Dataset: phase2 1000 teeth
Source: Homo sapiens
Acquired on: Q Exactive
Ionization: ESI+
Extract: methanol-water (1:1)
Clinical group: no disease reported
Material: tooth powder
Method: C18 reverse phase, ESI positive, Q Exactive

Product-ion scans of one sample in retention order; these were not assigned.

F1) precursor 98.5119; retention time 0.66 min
strong (>30%): 87.0040
medium (5-30%): 96.0092 90.9476 81.0336 77.9988
weak (<5%): 80.0495

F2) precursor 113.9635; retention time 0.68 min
strong (>30%): 113.9636 90.9476
medium (5-30%): 108.9581 91.0572 86.0600
weak (<5%): 97.0284 96.0806 96.0442 82.0650 79.0542

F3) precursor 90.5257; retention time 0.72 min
strong (>30%): 88.0231 79.0180

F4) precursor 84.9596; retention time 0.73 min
strong (>30%): 85.0760 84.9597
medium (5-30%): 85.0837 85.0471 85.0396 85.0285
weak (<5%): 85.0648

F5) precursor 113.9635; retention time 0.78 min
strong (>30%): 113.9636 90.9476
medium (5-30%): 108.9581 91.0572 86.0600
weak (<5%): 97.0282 96.0805 96.0442

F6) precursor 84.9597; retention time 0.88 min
strong (>30%): 84.9597
medium (5-30%): 85.0760 85.0473 85.0397 85.0284
weak (<5%): 85.0841

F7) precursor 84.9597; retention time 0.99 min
strong (>30%): 84.9597
medium (5-30%): 85.0761 85.0396 85.0284
weak (<5%): 85.0840 85.0649 85.0477

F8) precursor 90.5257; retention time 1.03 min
strong (>30%): 88.0231 79.0180

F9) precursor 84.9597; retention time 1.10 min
strong (>30%): 84.9597
weak (<5%): 82.0375

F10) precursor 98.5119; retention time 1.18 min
strong (>30%): 87.0040
medium (5-30%): 96.0092 90.9476 77.9989

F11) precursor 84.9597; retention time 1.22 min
strong (>30%): 84.9597
medium (5-30%): 85.0760 85.0397 85.0285
weak (<5%): 85.0650 85.0478

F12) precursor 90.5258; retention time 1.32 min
strong (>30%): 88.0232 79.0180

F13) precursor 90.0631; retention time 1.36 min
strong (>30%): 88.0232 79.0180
medium (5-30%): 88.0044 87.0042
weak (<5%): 90.0631

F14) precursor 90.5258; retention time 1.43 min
strong (>30%): 88.0232 79.0180

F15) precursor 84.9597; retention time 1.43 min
strong (>30%): 84.9597
medium (5-30%): 85.0759 85.0397 85.0284
weak (<5%): 85.0841 85.0649 85.0479

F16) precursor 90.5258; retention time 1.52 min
strong (>30%): 88.0231 79.0180

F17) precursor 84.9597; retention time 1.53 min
strong (>30%): 84.9598
medium (5-30%): 85.0760 85.0474 85.0396 85.0285
weak (<5%): 85.0843 85.0650

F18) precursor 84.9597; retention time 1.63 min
strong (>30%): 84.9597
medium (5-30%): 85.0762 85.0396 85.0284
weak (<5%): 85.0843 85.0475 83.8981

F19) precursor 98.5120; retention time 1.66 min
strong (>30%): 87.0041
medium (5-30%): 96.0093 90.9477 77.9989

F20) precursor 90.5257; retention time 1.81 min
strong (>30%): 88.0231 79.0179

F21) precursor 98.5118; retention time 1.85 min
strong (>30%): 87.0040
medium (5-30%): 96.0092 90.9476 77.9988

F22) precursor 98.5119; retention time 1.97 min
strong (>30%): 87.0040
medium (5-30%): 96.0092 90.9476 77.9988

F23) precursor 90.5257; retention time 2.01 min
strong (>30%): 88.0230 79.0180
medium (5-30%): 76.5154
weak (<5%): 85.5203 82.1748

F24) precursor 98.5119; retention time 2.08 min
strong (>30%): 87.0040
medium (5-30%): 96.0092 90.9476 77.9990

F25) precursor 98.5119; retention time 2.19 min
strong (>30%): 87.0040
medium (5-30%): 96.0092 90.9478 77.9988

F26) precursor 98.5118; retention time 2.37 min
strong (>30%): 87.0040
medium (5-30%): 96.0091 90.9477 77.9989
weak (<5%): 81.0700

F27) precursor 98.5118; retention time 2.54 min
strong (>30%): 87.0040
medium (5-30%): 96.0093 90.9475 77.9988
weak (<5%): 81.0700

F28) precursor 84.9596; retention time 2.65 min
strong (>30%): 84.9597
medium (5-30%): 85.0761 85.0396 85.0286
weak (<5%): 85.0842 85.0649 85.0475

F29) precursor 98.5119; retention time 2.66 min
strong (>30%): 87.0040
medium (5-30%): 96.0092 90.9475 77.9987

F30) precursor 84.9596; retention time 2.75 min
strong (>30%): 84.9597
medium (5-30%): 85.0760 85.0476 85.0396 85.0284
weak (<5%): 85.0648

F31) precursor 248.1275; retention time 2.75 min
strong (>30%): 248.1261 206.0809 203.1053 189.0541 125.0597 82.0288
medium (5-30%): 188.1066 166.0987 161.0596 105.0334

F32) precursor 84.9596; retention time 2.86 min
strong (>30%): 84.9597
weak (<5%): 82.8861

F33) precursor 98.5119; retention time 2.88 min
strong (>30%): 87.0040
medium (5-30%): 96.0092 90.9474 77.9989
weak (<5%): 81.0702

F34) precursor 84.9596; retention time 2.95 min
strong (>30%): 84.9597
medium (5-30%): 85.0760 85.0396 85.0283
weak (<5%): 85.0840 85.0476

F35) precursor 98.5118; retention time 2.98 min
strong (>30%): 87.0040
medium (5-30%): 96.0093 90.9476 77.9990
weak (<5%): 82.0650 81.0701

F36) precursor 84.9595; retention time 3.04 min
strong (>30%): 84.9597
weak (<5%): 81.0076

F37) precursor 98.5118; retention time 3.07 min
strong (>30%): 87.0040
medium (5-30%): 90.9476 77.9989
weak (<5%): 96.0096 95.9118 81.0700 80.0491

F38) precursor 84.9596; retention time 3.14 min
strong (>30%): 84.9597
medium (5-30%): 85.0760 85.0397 85.0284

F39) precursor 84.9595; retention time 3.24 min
strong (>30%): 84.9597
medium (5-30%): 85.0761 85.0397
weak (<5%): 85.0840 85.0648 85.0475 85.0284

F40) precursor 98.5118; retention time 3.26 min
strong (>30%): 87.0040
medium (5-30%): 96.0092 90.9475 77.9986
weak (<5%): 81.0448 81.0166

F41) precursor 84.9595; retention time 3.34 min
strong (>30%): 84.9597
medium (5-30%): 85.0761 85.0396 85.0284
weak (<5%): 85.0647

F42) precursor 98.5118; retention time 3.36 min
strong (>30%): 87.0040
medium (5-30%): 96.0093 90.9477
weak (<5%): 84.0195 81.0697 77.9990

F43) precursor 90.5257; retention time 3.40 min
strong (>30%): 88.0231 79.0179
medium (5-30%): 79.0988 77.0624

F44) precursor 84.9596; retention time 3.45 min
strong (>30%): 84.9597
medium (5-30%): 85.0760 85.0396
weak (<5%): 85.0840 85.0286

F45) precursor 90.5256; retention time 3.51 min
strong (>30%): 88.0232 79.0179

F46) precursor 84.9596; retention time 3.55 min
strong (>30%): 84.9597
medium (5-30%): 85.0761 85.0396
weak (<5%): 85.0285

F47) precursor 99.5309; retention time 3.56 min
strong (>30%): 83.0854 83.0495 83.0126 82.0653 82.0287 81.0449 79.0180
medium (5-30%): 88.0230 88.0043

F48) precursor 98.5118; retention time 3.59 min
strong (>30%): 87.0040
medium (5-30%): 96.0090 90.9476 77.9989
weak (<5%): 81.0700

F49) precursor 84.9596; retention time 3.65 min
strong (>30%): 84.9597
medium (5-30%): 85.0761 85.0395
weak (<5%): 85.0840 85.0285

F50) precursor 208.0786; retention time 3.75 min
strong (>30%): 208.0788 143.9967 84.9597
medium (5-30%): 125.9861 120.9806 102.9701
weak (<5%): 193.0553 162.0076 149.0594

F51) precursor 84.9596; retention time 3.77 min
strong (>30%): 84.9597
medium (5-30%): 85.0760 85.0396 85.0283
weak (<5%): 85.0647 85.0475

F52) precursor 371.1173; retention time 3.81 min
strong (>30%): 371.1176 279.0550 92.0575 91.0541
medium (5-30%): 278.0511 274.9656 216.9451 154.0774
weak (<5%): 276.9819 198.9346

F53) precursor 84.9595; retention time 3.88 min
strong (>30%): 84.9597
medium (5-30%): 85.0762 85.0397
weak (<5%): 85.0840 85.0475 85.0285

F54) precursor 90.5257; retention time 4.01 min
strong (>30%): 88.0230 79.0180

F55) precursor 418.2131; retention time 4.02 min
strong (>30%): 418.2139 326.1511 91.0541
weak (<5%): 330.0231 259.1436 240.2323 86.0963

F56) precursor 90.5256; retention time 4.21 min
strong (>30%): 79.0180
medium (5-30%): 88.0230

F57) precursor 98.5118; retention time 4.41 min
strong (>30%): 87.0040
medium (5-30%): 96.0092 90.9476 81.0447
weak (<5%): 77.9985

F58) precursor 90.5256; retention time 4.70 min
strong (>30%): 79.0181
medium (5-30%): 88.0227

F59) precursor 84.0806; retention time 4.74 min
strong (>30%): 84.0808
weak (<5%): 75.7336

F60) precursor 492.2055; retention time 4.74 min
strong (>30%): 492.2058 91.0541
medium (5-30%): 400.1434 364.1669
weak (<5%): 456.2290 366.1828 300.1295 299.1275 125.0150

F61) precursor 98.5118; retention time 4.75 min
strong (>30%): 87.0041
medium (5-30%): 96.0088 90.9473
weak (<5%): 81.0447

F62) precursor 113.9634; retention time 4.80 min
strong (>30%): 91.0010 90.9476
medium (5-30%): 113.9635 108.9582 100.0063 86.0600 81.9959
weak (<5%): 96.0808 91.0574 79.0544

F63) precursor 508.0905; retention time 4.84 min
strong (>30%): 508.0915 92.0260
medium (5-30%): 337.0696 335.0724 204.9995 203.0021 94.0231
weak (<5%): 229.0175 174.9711 91.0542

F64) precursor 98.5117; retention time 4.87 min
strong (>30%): 87.0040
medium (5-30%): 90.9476 81.0448

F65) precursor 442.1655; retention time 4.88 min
strong (>30%): 442.1671 94.0231 92.0260
medium (5-30%): 269.1476 267.1506
weak (<5%): 313.1743 185.0540 183.0567 171.0379 91.0541

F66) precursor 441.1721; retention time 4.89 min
strong (>30%): 441.1726 92.0261
medium (5-30%): 270.1505 268.1538 267.1506 94.0231 93.0293
weak (<5%): 269.1479 183.0569 95.0264

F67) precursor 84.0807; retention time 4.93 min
strong (>30%): 84.0807 84.0444

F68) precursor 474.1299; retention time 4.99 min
strong (>30%): 474.1302 303.1082 301.1112 92.0260
medium (5-30%): 119.0853 94.0230
weak (<5%): 219.0147 217.0182 203.0018

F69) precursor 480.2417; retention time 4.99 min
strong (>30%): 480.2422 91.0541
medium (5-30%): 388.1797 352.2032
weak (<5%): 444.2654 308.2943 282.1240 116.1067

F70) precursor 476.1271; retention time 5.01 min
strong (>30%): 476.1280 303.1082 94.0230 92.0260
medium (5-30%): 305.1046 301.1115
weak (<5%): 219.0155 204.9993 119.0855

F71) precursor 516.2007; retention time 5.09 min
strong (>30%): 516.1996 91.0541
medium (5-30%): 424.1381 390.1772 125.0151
weak (<5%): 480.2242 388.1702 350.1883 127.0121 116.1068

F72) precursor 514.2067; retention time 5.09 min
strong (>30%): 514.2005 91.0541
medium (5-30%): 422.1404 388.1799
weak (<5%): 478.2246 386.1649 350.1880 335.0742 125.0150 116.1068

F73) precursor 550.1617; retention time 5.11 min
strong (>30%): 550.1594 91.0541
medium (5-30%): 458.0986 422.1223 125.0151
weak (<5%): 514.1843 424.1382 135.1040 127.0122 116.1068

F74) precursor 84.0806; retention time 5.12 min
strong (>30%): 84.0808 84.0444
weak (<5%): 84.1012

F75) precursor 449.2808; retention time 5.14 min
strong (>30%): 449.2819
medium (5-30%): 357.2193 356.2163 92.0573 91.0540
weak (<5%): 270.1505 269.1477 116.1067

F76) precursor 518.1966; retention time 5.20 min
strong (>30%): 518.1983 91.0541
medium (5-30%): 426.1354 388.1617
weak (<5%): 390.1620 354.2006 339.0670 127.0121 125.0151 92.0574

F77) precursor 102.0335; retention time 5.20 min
strong (>30%): 88.0231 84.0444 79.0179
medium (5-30%): 85.0284

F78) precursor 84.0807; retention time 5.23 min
strong (>30%): 84.0808
weak (<5%): 76.7879

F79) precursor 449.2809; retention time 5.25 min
strong (>30%): 449.2822
medium (5-30%): 357.2196 356.2163 92.0574 91.0541
weak (<5%): 337.1570 321.2611 270.1501 269.1476 127.0121

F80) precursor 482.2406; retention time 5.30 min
strong (>30%): 390.1589 356.2163 354.2190 127.0121 125.0150 91.0541
weak (<5%): 355.2224 126.0184 116.1068 92.0575

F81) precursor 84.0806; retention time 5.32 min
strong (>30%): 84.0807 84.0443
medium (5-30%): 84.0556

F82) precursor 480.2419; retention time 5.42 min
strong (>30%): 480.2421 388.1797
medium (5-30%): 91.0540
weak (<5%): 354.2184 301.1111 125.0150

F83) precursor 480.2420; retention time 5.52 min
strong (>30%): 480.2422 388.1799 91.0541
weak (<5%): 354.2184 301.1112 177.0907 125.0151 116.1069

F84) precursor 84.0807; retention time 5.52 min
strong (>30%): 84.0807 84.0444
medium (5-30%): 84.0556

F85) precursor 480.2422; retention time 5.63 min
strong (>30%): 480.2423 388.1801
medium (5-30%): 91.0541
weak (<5%): 354.2182 301.1117 125.0154

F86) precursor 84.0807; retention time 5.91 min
strong (>30%): 84.0809 84.0444
medium (5-30%): 84.0638 84.0559

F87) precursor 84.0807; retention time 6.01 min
strong (>30%): 84.0808 84.0444
medium (5-30%): 84.0557

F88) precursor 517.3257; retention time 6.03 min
strong (>30%): 488.3002 432.2376 376.1751 375.1716 320.1123
medium (5-30%): 431.2339 319.1089 264.0498 263.0464

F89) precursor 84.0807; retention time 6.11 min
strong (>30%): 84.0808 84.0444
medium (5-30%): 84.0556
weak (<5%): 82.9433

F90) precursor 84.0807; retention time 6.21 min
strong (>30%): 84.0808 84.0445
medium (5-30%): 84.0558

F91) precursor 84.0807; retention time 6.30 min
strong (>30%): 84.0808
weak (<5%): 81.5107

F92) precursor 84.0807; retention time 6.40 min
strong (>30%): 84.0807 84.0444
medium (5-30%): 84.0557

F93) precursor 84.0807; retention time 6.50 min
strong (>30%): 84.0807
weak (<5%): 81.9019

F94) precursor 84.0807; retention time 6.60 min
strong (>30%): 84.0807 84.0557 84.0444
medium (5-30%): 84.0638

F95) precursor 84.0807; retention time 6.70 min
strong (>30%): 84.0807
weak (<5%): 78.0830

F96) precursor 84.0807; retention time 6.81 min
strong (>30%): 84.0807
weak (<5%): 79.1060

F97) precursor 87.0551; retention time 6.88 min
strong (>30%): 87.0552
weak (<5%): 83.4402 80.1855

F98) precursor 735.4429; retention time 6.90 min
strong (>30%): 735.4410 184.0731
medium (5-30%): 185.0768 124.9998 86.0964

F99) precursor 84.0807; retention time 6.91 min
strong (>30%): 84.0808 84.0555 84.0446
medium (5-30%): 84.0639

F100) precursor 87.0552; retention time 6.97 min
strong (>30%): 87.0553
medium (5-30%): 87.0918 87.0631

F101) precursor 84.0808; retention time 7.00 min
strong (>30%): 84.0809 84.0445
medium (5-30%): 84.0637 84.0557

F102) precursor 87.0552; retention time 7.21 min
strong (>30%): 87.0553
medium (5-30%): 87.0917 87.0631
weak (<5%): 87.0995

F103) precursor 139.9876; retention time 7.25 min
strong (>30%): 116.9718
medium (5-30%): 98.9613
weak (<5%): 139.9876 123.0556 122.0708 113.0350 98.9846 98.0711 87.9051

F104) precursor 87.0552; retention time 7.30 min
strong (>30%): 87.0553
medium (5-30%): 87.0917 87.0629
weak (<5%): 87.1093

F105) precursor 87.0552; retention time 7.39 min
strong (>30%): 87.0553
medium (5-30%): 87.0918 87.0636

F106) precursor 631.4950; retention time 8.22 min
strong (>30%): 586.4378 530.3750 474.3124 418.2498
medium (5-30%): 362.1880 306.1240

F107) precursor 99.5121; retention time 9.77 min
strong (>30%): 97.0095 88.0042
weak (<5%): 83.0858 82.0653

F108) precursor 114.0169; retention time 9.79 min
strong (>30%): 91.0011
medium (5-30%): 90.9477 81.9959
weak (<5%): 108.9583 100.0063 86.0600

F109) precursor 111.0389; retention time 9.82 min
strong (>30%): 97.0095 88.0042 87.0041
medium (5-30%): 79.0180
weak (<5%): 99.0136 96.0094 90.9476 77.9988

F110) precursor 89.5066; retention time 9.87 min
strong (>30%): 87.0040
medium (5-30%): 77.9988

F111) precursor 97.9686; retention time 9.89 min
strong (>30%): 87.0040
medium (5-30%): 96.0093 90.9476 86.0063 77.9988

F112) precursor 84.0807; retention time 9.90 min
strong (>30%): 84.0808
weak (<5%): 80.6336
